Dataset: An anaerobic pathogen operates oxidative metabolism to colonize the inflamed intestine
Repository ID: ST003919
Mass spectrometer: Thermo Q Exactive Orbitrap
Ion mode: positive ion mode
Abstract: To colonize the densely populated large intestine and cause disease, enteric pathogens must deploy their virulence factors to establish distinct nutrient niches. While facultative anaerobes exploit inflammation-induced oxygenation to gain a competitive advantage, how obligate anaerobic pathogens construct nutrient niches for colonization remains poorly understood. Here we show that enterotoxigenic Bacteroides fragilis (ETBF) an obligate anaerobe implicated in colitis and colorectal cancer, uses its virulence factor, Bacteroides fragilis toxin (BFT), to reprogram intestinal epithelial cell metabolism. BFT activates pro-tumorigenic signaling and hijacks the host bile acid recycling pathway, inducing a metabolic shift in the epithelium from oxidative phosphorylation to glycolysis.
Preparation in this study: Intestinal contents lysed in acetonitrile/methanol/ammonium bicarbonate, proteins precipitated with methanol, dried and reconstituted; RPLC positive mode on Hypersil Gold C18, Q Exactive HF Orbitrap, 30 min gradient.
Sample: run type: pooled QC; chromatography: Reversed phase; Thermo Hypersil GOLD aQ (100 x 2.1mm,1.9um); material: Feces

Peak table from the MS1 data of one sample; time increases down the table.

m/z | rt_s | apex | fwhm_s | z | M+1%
181.1080 | 64 | 7.9e5 | 7 | - | -
100.0757 | 64 | 7.6e5 | 4 | - | -
74.0237 | 64 | 7.0e5 | 5 | - | -
213.1235 | 64 | 6.7e5 | 10 | - | -
358.1722 | 64 | 6.4e5 | 8 | - | -
113.0708 | 64 | 6.2e5 | 3 | - | -
474.1828 | 64 | 6.1e5 | 6 | - | -
402.1611 | 64 | 6.1e5 | 4 | - | -
179.1161 | 64 | 5.5e5 | 4 | - | -
446.1876 | 64 | 5.3e5 | 8 | - | -
365.1560 | 64 | 4.9e5 | 4 | - | -
123.0553 | 65 | 2.7e6 | 4 | - | -
198.0869 | 65 | 2.6e6 | 5 | - | -
186.0763 | 65 | 2.6e6 | 4 | - | -
205.1185 | 65 | 2.5e6 | 8 | - | -
220.0818 | 65 | 2.3e6 | 5 | - | -
351.1764 | 65 | 2.0e6 | 4 | - | -
173.0423 | 65 | 1.9e6 | 4 | - | -
359.1562 | 65 | 1.8e6 | 5 | - | -
375.2239 | 65 | 1.6e6 | 3 | - | -
245.1134 | 65 | 1.5e6 | 7 | - | -
306.0933 | 65 | 1.5e6 | 4 | - | -
172.0718 | 65 | 1.4e6 | 3 | - | -
335.1560 | 65 | 1.3e6 | 4 | - | -
208.6528 | 65 | 1.2e6 | 4 | - | -
303.2030 | 65 | 1.1e6 | 3 | - | -
323.1453 | 65 | 1.1e6 | 5 | - | -
163.0603 | 65 | 1.0e6 | 4 | - | -
322.1244 | 65 | 1.0e6 | 4 | - | -
206.1522 | 65 | 9.5e5 | 3 | - | -
145.0498 | 65 | 9.4e5 | 4 | - | -
363.1146 | 65 | 9.3e5 | 4 | - | -
261.1084 | 65 | 9.3e5 | 4 | - | -
384.1503 | 65 | 9.2e5 | 5 | - | -
343.1236 | 65 | 8.8e5 | 5 | - | -
359.1671 | 65 | 8.3e5 | 3 | - | -
238.0922 | 65 | 8.1e5 | 11 | - | -
203.6099 | 65 | 7.7e5 | 4 | - | -
200.1032 | 65 | 7.6e5 | 4 | - | -
288.1079 | 65 | 7.6e5 | 3 | - | -
260.0879 | 65 | 7.5e5 | 7 | - | -
416.1775 | 65 | 6.9e5 | 4 | - | -
291.1300 | 65 | 6.5e5 | 5 | - | -
353.1555 | 65 | 6.2e5 | 6 | - | -
450.1466 | 65 | 6.1e5 | 3 | - | -
260.0532 | 65 | 5.7e5 | 4 | - | -
316.1251 | 65 | 5.6e5 | 4 | - | -
287.1247 | 65 | 5.6e5 | 5 | - | -
312.1290 | 65 | 4.5e5 | 7 | - | -
143.0817 | 65 | 2.6e6 | 4 | - | -
313.1142 | 65 | 2.2e6 | 4 | - | -
330.1400 | 65 | 2.2e6 | 4 | - | -
337.1606 | 65 | 2.2e6 | 3 | - | -
249.1082 | 65 | 2.1e6 | 7 | - | -
174.1128 | 65 | 2.0e6 | 3 | - | -
201.0872 | 65 | 1.9e6 | 5 | - | -
190.1440 | 65 | 1.7e6 | 3 | - | -
333.1404 | 65 | 1.7e6 | 9 | - | -
260.1243 | 65 | 1.6e6 | 7 | - | -
329.1569 | 65 | 1.5e6 | 4 | - | -
508.2258 | 65 | 1.5e6 | 3 | - | -
97.0287 | 65 | 1.4e6 | 5 | - | -
406.1573 | 65 | 1.4e6 | 4 | - | -
391.1832 | 65 | 1.3e6 | 4 | - | -
364.0989 | 65 | 1.1e6 | 4 | - | -
127.0390 | 65 | 1.1e6 | 4 | - | -
191.0487 | 65 | 1.1e6 | 3 | - | -
492.1932 | 65 | 1.1e6 | 6 | - | -
144.0657 | 65 | 1.0e6 | 4 | - | -
300.1293 | 65 | 9.9e5 | 7 | - | -
228.0504 | 65 | 9.4e5 | 5 | - | -
272.1350 | 65 | 9.0e5 | 4 | - | -
369.2134 | 65 | 8.8e5 | 4 | - | -
239.1391 | 65 | 8.1e5 | 5 | - | -
322.1426 | 65 | 8.1e5 | 3 | - | -
767.2561 | 65 | 7.3e5 | 3 | - | -
379.1463 | 65 | 6.6e5 | 4 | - | -
259.0926 | 65 | 5.9e5 | 10 | - | -
188.1031 | 65 | 5.0e5 | 6 | - | -
224.0589 | 65 | 4.6e5 | 4 | - | -
391.1460 | 66 | 2.8e6 | 8 | - | -
216.0981 | 66 | 2.7e6 | 5 | - | -
114.0912 | 66 | 2.4e6 | 4 | - | -
176.1284 | 66 | 2.2e6 | 4 | - | -
217.1185 | 66 | 2.1e6 | 4 | - | -
258.1451 | 66 | 1.9e6 | 3 | - | -
434.1520 | 66 | 1.7e6 | 6 | - | -
318.1300 | 66 | 1.7e6 | 4 | - | -
448.1676 | 66 | 1.5e6 | 4 | - | -
236.1493 | 66 | 1.4e6 | 4 | - | -
188.1213 | 66 | 1.3e6 | 3 | - | -
301.1423 | 66 | 1.2e6 | 4 | - | -
460.2028 | 66 | 1.2e6 | 5 | - | -
246.0611 | 66 | 1.1e6 | 4 | - | -
278.1237 | 66 | 1.1e6 | 7 | - | -
242.1022 | 66 | 1.1e6 | 3 | - | -
211.0714 | 66 | 8.8e5 | 4 | - | -
200.1395 | 66 | 8.8e5 | 4 | - | -
222.0546 | 66 | 8.3e5 | 4 | - | -
274.1399 | 66 | 8.0e5 | 5 | - | -
436.1678 | 66 | 7.6e5 | 4 | - | -
74.0964 | 66 | 6.5e5 | 5 | - | -
215.1028 | 66 | 5.8e5 | 8 | - | -
278.1348 | 66 | 5.7e5 | 5 | - | -
240.1079 | 66 | 4.6e5 | 8 | - | -
216.1346 | 66 | 4.3e5 | 5 | - | -
242.1136 | 67 | 2.7e6 | 6 | - | -
144.1021 | 67 | 2.6e6 | 4 | - | -
83.0497 | 67 | 2.0e6 | 3 | - | -
119.0834 | 67 | 2.0e6 | 3 | - | -
170.0926 | 67 | 1.8e6 | 3 | - | -
154.0500 | 67 | 1.8e6 | 4 | - | -
334.1608 | 67 | 1.3e6 | 5 | - | -
255.1453 | 67 | 1.3e6 | 3 | - | -
241.1296 | 67 | 1.3e6 | 7 | - | -
341.1819 | 67 | 1.2e6 | 4 | - | -
305.1456 | 67 | 1.0e6 | 6 | - | -
361.2079 | 67 | 9.6e5 | 8 | - | -
242.0961 | 67 | 9.4e5 | 5 | - | -
374.2400 | 67 | 9.3e5 | 7 | - | -
232.1293 | 67 | 9.0e5 | 5 | - | -
464.1628 | 67 | 7.8e5 | 3 | - | -
375.2353 | 67 | 7.4e5 | 3 | - | -
420.1727 | 67 | 7.1e5 | 7 | - | -
381.1503 | 67 | 6.7e5 | 5 | - | -
317.1093 | 67 | 6.3e5 | 6 | - | -
430.1931 | 67 | 5.5e5 | 5 | - | -
298.1036 | 67 | 5.3e5 | 6 | - | -
135.0842 | 67 | 4.8e5 | 3 | - | -
448.2045 | 67 | 4.6e5 | 5 | - | -
223.0814 | 67 | 4.3e5 | 5 | - | -
465.1464 | 67 | 3.9e5 | 3 | - | -
286.1399 | 68 | 2.8e6 | 6 | - | -
361.1831 | 68 | 2.4e6 | 4 | - | -
259.1040 | 68 | 1.8e6 | 5 | - | -
184.0605 | 68 | 1.6e6 | 13 | - | -
158.0926 | 68 | 1.6e6 | 4 | - | -
187.0715 | 68 | 1.4e6 | 8 | - | -
136.0619 | 68 | 1.4e6 | 3 | - | -
370.1360 | 68 | 1.3e6 | 3 | - | -
285.1084 | 68 | 1.2e6 | 3 | - | -
268.1040 | 68 | 1.1e6 | 6 | - | -
338.1824 | 68 | 1.1e6 | 3 | - | -
302.0984 | 68 | 9.8e5 | 10 | - | -
204.0329 | 68 | 9.5e5 | 3 | - | -
269.1610 | 68 | 9.3e5 | 4 | - | -
158.0814 | 68 | 9.2e5 | 9 | - | -
435.1356 | 68 | 8.5e5 | 3 | - | -
344.1558 | 68 | 7.9e5 | 8 | - | -
230.0774 | 68 | 7.6e5 | 4 | - | -
169.5950 | 68 | 5.7e5 | 3 | - | -
220.1182 | 68 | 4.6e5 | 12 | - | -
479.1621 | 68 | 4.6e5 | 7 | - | -
272.1243 | 68 | 4.2e5 | 7 | - | -
305.1346 | 68 | 2.5e6 | 7 | - | -
246.1814 | 68 | 2.4e6 | 5 | - | -
206.1025 | 68 | 2.4e6 | 9 | - | -
228.0980 | 68 | 2.3e6 | 6 | - | -
264.0716 | 68 | 2.2e6 | 11 | - | -
407.1412 | 68 | 1.8e6 | 6 | - | -
252.1707 | 68 | 1.6e6 | 4 | - | -
336.1401 | 68 | 1.5e6 | 5 | - | -
118.1225 | 68 | 1.4e6 | 3 | - | -
95.0606 | 68 | 1.3e6 | 3 | - | -
323.1813 | 68 | 1.2e6 | 4 | - | -
187.6237 | 68 | 1.2e6 | 8 | - | -
296.0991 | 68 | 1.2e6 | 6 | - | -
222.0876 | 68 | 1.0e6 | 5 | - | -
125.0711 | 68 | 7.8e5 | 5 | - | -
282.1190 | 68 | 7.3e5 | 8 | - | -
263.1066 | 68 | 7.3e5 | 7 | - | -
455.1883 | 68 | 6.9e5 | 5 | - | -
312.0825 | 68 | 6.1e5 | 3 | - | -
232.1183 | 68 | 3.8e5 | 5 | - | -
255.1340 | 69 | 2.5e6 | 3 | - | -
246.1451 | 69 | 2.2e6 | 4 | - | -
364.1352 | 69 | 2.1e6 | 4 | - | -
102.0915 | 69 | 2.0e6 | 6 | - | -
331.1612 | 69 | 1.9e6 | 4 | - | -
386.1659 | 69 | 1.7e6 | 5 | - | -
86.0969 | 69 | 1.7e6 | 7 | - | -
217.1548 | 69 | 1.3e6 | 3 | - | -
173.1287 | 69 | 1.1e6 | 4 | - | -
520.1885 | 69 | 1.1e6 | 4 | - | -
368.1557 | 69 | 1.1e6 | 4 | - | -
284.0988 | 69 | 1.0e6 | 5 | - | -
228.1458 | 69 | 8.9e5 | 4 | - | -
250.1287 | 69 | 8.8e5 | 6 | - | -
373.1718 | 69 | 8.6e5 | 8 | - | -
393.1617 | 69 | 8.0e5 | 4 | - | -
121.0397 | 69 | 7.7e5 | 3 | - | -
360.1764 | 69 | 7.7e5 | 4 | - | -
288.0828 | 69 | 7.3e5 | 8 | - | -
506.1733 | 69 | 6.7e5 | 6 | - | -
309.1293 | 69 | 6.5e5 | 12 | - | -
314.1447 | 69 | 5.8e5 | 7 | - | -
349.1609 | 69 | 5.8e5 | 5 | - | -
493.1419 | 69 | 5.5e5 | 5 | - | -
289.1507 | 69 | 5.4e5 | 4 | - | -
315.1664 | 69 | 5.4e5 | 5 | - | -
